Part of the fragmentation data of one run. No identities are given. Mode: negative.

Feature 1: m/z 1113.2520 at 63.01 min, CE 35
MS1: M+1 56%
up to 5% | 1050.917,1095.493,956.324,862.542,1026.942,1025.710,1073.561,1093.792
5 to 25% | 983.208,657.256,783.450,986.841
over 60% | 1025.108,1069.024

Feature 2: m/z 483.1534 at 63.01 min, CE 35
5 to 25% | 397.250
over 60% | 439.246

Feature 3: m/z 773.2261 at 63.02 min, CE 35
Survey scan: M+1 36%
5 to 25% | 587.248,750.804,605.568,727.898,701.441,641.309,743.637,597.208,667.390,711.137,545.190,709.057,642.674,331.941,581.683,735.079,710.002,715.502,683.665
25 to 60% | 755.318,591.222
over 60% | 729.248

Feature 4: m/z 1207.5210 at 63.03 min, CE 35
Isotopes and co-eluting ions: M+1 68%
5 to 25% | 1043.696
25 to 60% | 902.176
over 60% | 1163.008,1189.530,658.583,1188.519,1027.860

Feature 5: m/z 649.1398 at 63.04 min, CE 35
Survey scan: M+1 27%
up to 5% | 631.256,588.371,630.388,587.600,415.036,603.416,638.274,473.402,573.687
over 60% | 605.289

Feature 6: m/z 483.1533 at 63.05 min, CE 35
up to 5% | 397.256
over 60% | 439.263

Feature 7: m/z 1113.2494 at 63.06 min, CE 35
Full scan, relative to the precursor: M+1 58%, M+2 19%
up to 5% | 494.562,1095.552,939.456,1017.755,838.838,920.590,657.420,639.237,1037.730,335.237,609.055,985.723
5 to 25% | 658.275,982.571,727.642,1065.217,782.800
25 to 60% | 1025.681
over 60% | 1026.311,1070.320,1069.641

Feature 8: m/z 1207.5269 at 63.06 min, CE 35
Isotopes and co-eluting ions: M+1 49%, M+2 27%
5 to 25% | 1112.916,801.882,556.670,1189.567
25 to 60% | 1127.872
over 60% | 1119.674,1177.695

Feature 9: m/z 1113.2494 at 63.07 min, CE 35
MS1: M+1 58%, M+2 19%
up to 5% | 1099.956,979.062,513.130,711.824,494.255,1097.760
5 to 25% | 1053.385,1071.123,653.520,702.416,1066.911,1003.465,754.386,875.882,545.342,658.378
25 to 60% | 1026.259
over 60% | 1027.242

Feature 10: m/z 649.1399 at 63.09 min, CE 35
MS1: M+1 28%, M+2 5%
up to 5% | 603.751,586.981,429.888
5 to 25% | 628.206,420.787,598.050,631.054,588.465,577.854,580.530,450.536,471.174,564.236,310.170,618.433,514.422,595.583,487.418,451.152,569.794
25 to 60% | 605.685
over 60% | 606.350

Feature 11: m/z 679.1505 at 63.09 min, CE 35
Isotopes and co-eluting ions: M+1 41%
up to 5% | 605.119,660.478,616.301,587.393,466.220
over 60% | 635.230

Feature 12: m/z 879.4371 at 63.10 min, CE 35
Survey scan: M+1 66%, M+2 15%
up to 5% | 793.409,795.163,799.532,645.566,836.323,776.387,818.434,825.401,573.496,787.488,801.508,815.222
5 to 25% | 631.328,585.776,841.358,701.660,819.575,733.064,784.763
over 60% | 835.435

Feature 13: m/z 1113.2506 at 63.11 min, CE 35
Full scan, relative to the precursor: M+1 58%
up to 5% | 852.230,563.264,948.569,640.209,1033.067,493.231,1052.704,1095.842,1028.064
5 to 25% | 657.403,1069.277,984.215,922.619,982.931,1096.546,658.337
25 to 60% | 1070.195,1025.342
over 60% | 1026.168

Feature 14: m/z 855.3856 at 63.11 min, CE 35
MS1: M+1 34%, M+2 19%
5 to 25% | 722.384,811.238,489.404,269.164,778.728,478.130,605.300,573.975,721.461,485.334
25 to 60% | 837.494,587.251,545.407,443.437,790.684,747.472,808.542,825.188,729.447,517.677,667.091
over 60% | 836.457

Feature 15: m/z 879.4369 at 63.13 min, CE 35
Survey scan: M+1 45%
up to 5% | 537.279,607.408,493.498,781.829,703.000,510.146,431.140,707.601,519.625,767.303,561.454
5 to 25% | 860.625,795.541,599.687,792.944,631.577
25 to 60% | 861.460
over 60% | 835.484

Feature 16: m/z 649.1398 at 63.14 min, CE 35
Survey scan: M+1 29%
up to 5% | 417.145,479.443,586.784,604.262,635.865,546.207,400.314,464.998,509.417,313.237,457.932,632.383,560.305,612.381,268.743,421.415
5 to 25% | 603.402,631.384,481.440,587.449
over 60% | 606.186

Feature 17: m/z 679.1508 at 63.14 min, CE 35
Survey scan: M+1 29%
up to 5% | 660.273,661.517,648.369,593.133,647.184
over 60% | 635.233

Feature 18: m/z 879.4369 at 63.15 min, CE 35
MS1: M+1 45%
up to 5% | 687.407
5 to 25% | 861.605,804.852,673.666,585.350,782.806,872.484,695.886,833.553,683.414,632.736,627.910,335.058,837.557,858.559,781.385,557.090,530.450,716.328
25 to 60% | 862.213
over 60% | 836.663,835.582

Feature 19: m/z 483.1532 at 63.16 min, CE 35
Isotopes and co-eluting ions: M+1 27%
up to 5% | 398.380
5 to 25% | 397.354
25 to 60% | 440.289
over 60% | 439.226

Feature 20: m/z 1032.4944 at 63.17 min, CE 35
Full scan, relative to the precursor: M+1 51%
up to 5% | 374.189,903.944,723.383,308.263,957.596,697.882,965.796,697.083
5 to 25% | 903.272,952.649,988.004,759.203,978.392
25 to 60% | 970.622,996.407
over 60% | 306.220,1014.492

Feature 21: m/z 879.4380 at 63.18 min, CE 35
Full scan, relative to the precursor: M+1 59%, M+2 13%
5 to 25% | 632.521,538.398,751.763,762.685,568.493,799.730,306.149,504.139,658.560,790.123,627.526,834.103,542.506,847.878,310.231,746.381,858.343,631.772,820.155,818.466
over 60% | 836.568,835.535

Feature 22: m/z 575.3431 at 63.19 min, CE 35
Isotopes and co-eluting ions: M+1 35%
25 to 60% | 531.346,429.264,431.165,299.027,480.563,487.288,547.425,293.100,315.155,403.044,233.190,345.238,185.088,497.476
over 60% | 533.462,313.204,491.037,560.038,251.267,557.294,290.914,284.911

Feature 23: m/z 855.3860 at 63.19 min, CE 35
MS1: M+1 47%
5 to 25% | 527.018,826.195,836.423,683.172,689.088,632.659,823.323
25 to 60% | 605.119,745.867,269.159,777.556,837.342,545.598,767.696,333.377,768.434,808.893
over 60% | 589.439,759.553,563.230,645.351,811.346

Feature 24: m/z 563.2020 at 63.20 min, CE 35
up to 5% | 311.147
5 to 25% | 431.188
25 to 60% | 269.090
over 60% | 339.152

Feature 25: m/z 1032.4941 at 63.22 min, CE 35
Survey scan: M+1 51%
up to 5% | 928.662,841.531,988.711,639.099,546.374,947.916,810.686,967.471,697.651,618.689,689.788
5 to 25% | 903.314,952.411,723.477,978.345,741.591,374.381,288.237
25 to 60% | 996.572
over 60% | 306.094,1014.451,970.436

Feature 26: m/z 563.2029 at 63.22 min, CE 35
up to 5% | 431.238
25 to 60% | 269.078
over 60% | 339.215

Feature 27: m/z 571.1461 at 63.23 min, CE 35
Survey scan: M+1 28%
up to 5% | 475.154,441.120,255.243,439.436,276.980,325.356,326.201,512.211,242.908,218.989
5 to 25% | 533.100,525.269,553.253,485.055,552.410,498.401,548.744,496.888,469.380,471.046,367.121
over 60% | 527.288

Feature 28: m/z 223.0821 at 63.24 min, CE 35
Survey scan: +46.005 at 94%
up to 5% | 177.106,205.002
5 to 25% | 179.012
over 60% | 163.008

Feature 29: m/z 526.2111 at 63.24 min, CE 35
up to 5% | 356.034,490.348,427.152,193.148,509.549,379.430,453.434
5 to 25% | 494.471,495.862,516.944,464.381,480.188,456.484,518.035,219.007,465.950,508.857,439.974
25 to 60% | 504.820,213.944
over 60% | 508.245,195.918

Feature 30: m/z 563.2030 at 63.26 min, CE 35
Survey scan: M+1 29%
up to 5% | 432.298,311.294,312.239,431.336
5 to 25% | 270.228,269.077
over 60% | 339.157,340.242

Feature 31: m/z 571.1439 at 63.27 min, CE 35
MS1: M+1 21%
up to 5% | 443.115,541.389,253.085,512.979,497.908,495.161,329.389,250.072,242.919,297.364,508.204,551.328
5 to 25% | 525.317,553.023,220.957,386.183,449.149,512.087,307.240,467.928,497.276
over 60% | 527.340

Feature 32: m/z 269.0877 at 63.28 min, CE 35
up to 5% | 183.167,151.050,207.180,181.145,240.916,254.096
5 to 25% | 251.178,148.988,201.067,227.066,225.975
25 to 60% | 225.069
over 60% | 223.076

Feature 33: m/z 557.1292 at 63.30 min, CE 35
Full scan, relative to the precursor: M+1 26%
up to 5% | 539.106
over 60% | 513.171

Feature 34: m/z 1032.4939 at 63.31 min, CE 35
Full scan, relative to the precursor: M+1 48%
up to 5% | 649.372,831.657,374.202,868.536,897.188
5 to 25% | 997.545,953.490,1014.049,348.197,867.266,904.467,869.608,989.300,640.187,970.479,689.779,996.486,934.619
25 to 60% | 306.060,971.448,307.065
over 60% | 1015.317

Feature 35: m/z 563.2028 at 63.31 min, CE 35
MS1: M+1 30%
5 to 25% | 269.015,270.142
over 60% | 339.149,340.238

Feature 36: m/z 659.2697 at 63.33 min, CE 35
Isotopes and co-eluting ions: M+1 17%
up to 5% | 259.273,539.134,315.228,613.075,536.216,597.535,589.420,585.105,591.406
5 to 25% | 261.166,565.380,337.226,615.221
over 60% | 583.338,627.297

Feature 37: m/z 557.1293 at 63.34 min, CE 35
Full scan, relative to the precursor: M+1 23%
up to 5% | 349.362
over 60% | 513.217

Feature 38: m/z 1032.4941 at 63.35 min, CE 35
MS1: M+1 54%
up to 5% | 957.334,474.342
5 to 25% | 970.326,904.654,952.535,997.377,639.258,903.316,307.169,979.341,697.442,560.719,867.551,355.857,759.867,989.370,374.378
25 to 60% | 971.422,1014.410,996.416
over 60% | 306.163,1015.489

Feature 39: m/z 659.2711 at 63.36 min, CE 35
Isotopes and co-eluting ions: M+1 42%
up to 5% | 261.143,597.505,641.403,565.351,259.190,614.209,609.377,613.321
5 to 25% | 615.267,244.003
over 60% | 583.263,627.337

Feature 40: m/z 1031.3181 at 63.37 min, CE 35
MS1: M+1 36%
5 to 25% | 901.510,987.889,584.260,415.010,943.946
25 to 60% | 986.654,966.538,1013.626,780.650,397.314,822.774,904.202
over 60% | 985.457,699.082

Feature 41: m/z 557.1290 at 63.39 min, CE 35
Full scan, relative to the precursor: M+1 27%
up to 5% | 417.153,350.231
over 60% | 514.110

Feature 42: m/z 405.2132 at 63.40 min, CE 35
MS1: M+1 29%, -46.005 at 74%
up to 5% | 361.057,353.409,386.905,259.094
5 to 25% | 341.326,329.047
over 60% | 359.224

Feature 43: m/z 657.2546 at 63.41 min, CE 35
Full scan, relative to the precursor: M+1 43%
up to 5% | 449.190,561.621,607.247,476.448,537.566,563.172,510.961,585.225,355.174,401.136,325.176
5 to 25% | 313.061,639.173,257.182,301.159,329.104,610.936,521.303,595.348
25 to 60% | 613.146,625.386
over 60% | 581.260

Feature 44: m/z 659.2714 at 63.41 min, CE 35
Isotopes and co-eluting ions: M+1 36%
up to 5% | 451.271,259.002,434.123,316.102,360.015,441.387,537.463,400.437,444.207,614.139,640.163,356.033
5 to 25% | 627.818,642.364,583.285,566.404,261.070,616.481,615.730
over 60% | 584.317,628.476

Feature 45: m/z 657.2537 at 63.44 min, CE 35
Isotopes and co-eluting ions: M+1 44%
up to 5% | 634.291,563.391,595.325,323.278,635.630
5 to 25% | 301.210,613.523,313.183,639.455,329.216,257.153,537.344,355.210,583.265,244.043,607.055,242.235,521.263,611.064
25 to 60% | 625.291,612.905
over 60% | 581.365

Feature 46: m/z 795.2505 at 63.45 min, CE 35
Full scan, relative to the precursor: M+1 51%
up to 5% | 558.431,731.074,718.417,583.301,734.159
5 to 25% | 748.586,563.405,777.448,736.023,719.327,675.073,654.441,708.494,763.053,699.733,478.294,691.137,573.898,729.727,744.555,587.589
over 60% | 751.382

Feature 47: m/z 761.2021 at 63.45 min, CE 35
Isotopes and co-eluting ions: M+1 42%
up to 5% | 507.424,269.178
5 to 25% | 717.138,655.163,719.395,659.238,469.196,585.452,491.494,717.756,451.332,676.648,409.103,471.126,584.608,641.397,715.204
25 to 60% | 427.238,617.190
over 60% | 615.299,573.328,571.223

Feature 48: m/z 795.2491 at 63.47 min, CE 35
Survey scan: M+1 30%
5 to 25% | 750.716,734.397,745.049,628.640,711.421,661.274,759.227,545.126,465.388,683.349,730.886,763.520,472.432,618.525,691.895,632.761,735.671,660.339,563.212
25 to 60% | 777.206,772.895
over 60% | 751.519

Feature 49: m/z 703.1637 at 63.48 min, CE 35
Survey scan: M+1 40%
up to 5% | 684.521,601.279,685.280,451.141
5 to 25% | 617.286
over 60% | 659.119

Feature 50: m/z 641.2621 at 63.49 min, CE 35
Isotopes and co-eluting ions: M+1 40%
up to 5% | 623.044,523.217,545.413
5 to 25% | 597.308
25 to 60% | 565.339
over 60% | 609.237

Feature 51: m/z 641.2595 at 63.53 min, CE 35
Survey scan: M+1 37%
up to 5% | 622.910,623.637,572.689,523.289,581.179
5 to 25% | 597.190,608.747
over 60% | 609.384,565.390

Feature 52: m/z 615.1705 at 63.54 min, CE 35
5 to 25% | 509.369,451.263,307.068,570.316,593.503,349.229,579.500,569.274,596.341,425.169,587.504,583.180,389.415,325.219,211.120
25 to 60% | 513.203,597.385,571.247,553.263
over 60% | 469.207,471.162,427.298

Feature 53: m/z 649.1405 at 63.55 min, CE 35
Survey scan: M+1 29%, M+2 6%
up to 5% | 586.638,630.338,620.093,545.970,487.540,507.390,306.207
5 to 25% | 631.375,603.471
over 60% | 605.256

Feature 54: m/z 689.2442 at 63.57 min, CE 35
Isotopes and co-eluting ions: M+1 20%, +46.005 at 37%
up to 5% | 657.097,671.307,587.243
5 to 25% | 563.340
over 60% | 545.242

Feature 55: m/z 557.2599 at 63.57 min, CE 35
up to 5% | 471.170,349.308
5 to 25% | 511.358
over 60% | 513.169

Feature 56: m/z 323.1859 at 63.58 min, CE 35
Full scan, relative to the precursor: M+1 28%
up to 5% | 209.142,151.136,235.244,261.173
5 to 25% | 171.183,253.188,279.248
25 to 60% | 287.251
over 60% | 305.215

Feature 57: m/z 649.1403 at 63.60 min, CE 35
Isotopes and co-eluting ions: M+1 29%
up to 5% | 471.244,563.262,602.686,613.362,603.369,616.900,618.989
5 to 25% | 631.415
over 60% | 605.288

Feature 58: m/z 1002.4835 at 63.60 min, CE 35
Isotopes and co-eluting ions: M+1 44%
up to 5% | 307.048,878.490,288.186,966.582,958.668,955.771,915.267
5 to 25% | 984.325,940.485,948.708
over 60% | 306.179

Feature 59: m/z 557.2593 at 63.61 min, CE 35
up to 5% | 471.223,349.198
5 to 25% | 511.329
over 60% | 513.194

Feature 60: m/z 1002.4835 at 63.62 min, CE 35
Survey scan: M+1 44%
up to 5% | 959.364,283.155,688.427,984.645,944.283,940.745,856.827,702.265,825.514,605.327,887.778,453.023,719.676
5 to 25% | 985.508,307.238,288.022,946.372,941.426,819.624
over 60% | 306.126

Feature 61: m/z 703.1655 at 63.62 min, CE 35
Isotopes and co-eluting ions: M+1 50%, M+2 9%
up to 5% | 559.236,686.434,525.352,685.340,657.678,602.513,617.446,583.731,627.655,655.261
5 to 25% | 452.196
25 to 60% | 659.634
over 60% | 660.280

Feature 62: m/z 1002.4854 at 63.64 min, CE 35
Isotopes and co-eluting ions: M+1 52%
up to 5% | 955.940,928.536,966.202,931.637,288.088,929.921
5 to 25% | 940.523,958.188
25 to 60% | 984.157
over 60% | 306.116

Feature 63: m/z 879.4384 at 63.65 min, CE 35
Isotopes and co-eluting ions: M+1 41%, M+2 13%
up to 5% | 799.349,477.148,843.446,786.589,711.365,731.154,588.358,613.109,749.362
5 to 25% | 631.480,861.442,847.009,325.374,808.132,833.344,579.312
25 to 60% | 835.015
over 60% | 835.618

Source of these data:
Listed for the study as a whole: Petroselinum crispum, blank sample
Acquired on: LTQ-FT (Thermo Fisher Scientific)
Sample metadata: tissue: shoot; organism: Petroselinum crispum; treatment: cultivation shelf grown
Title: LC-MS analysis of parsley
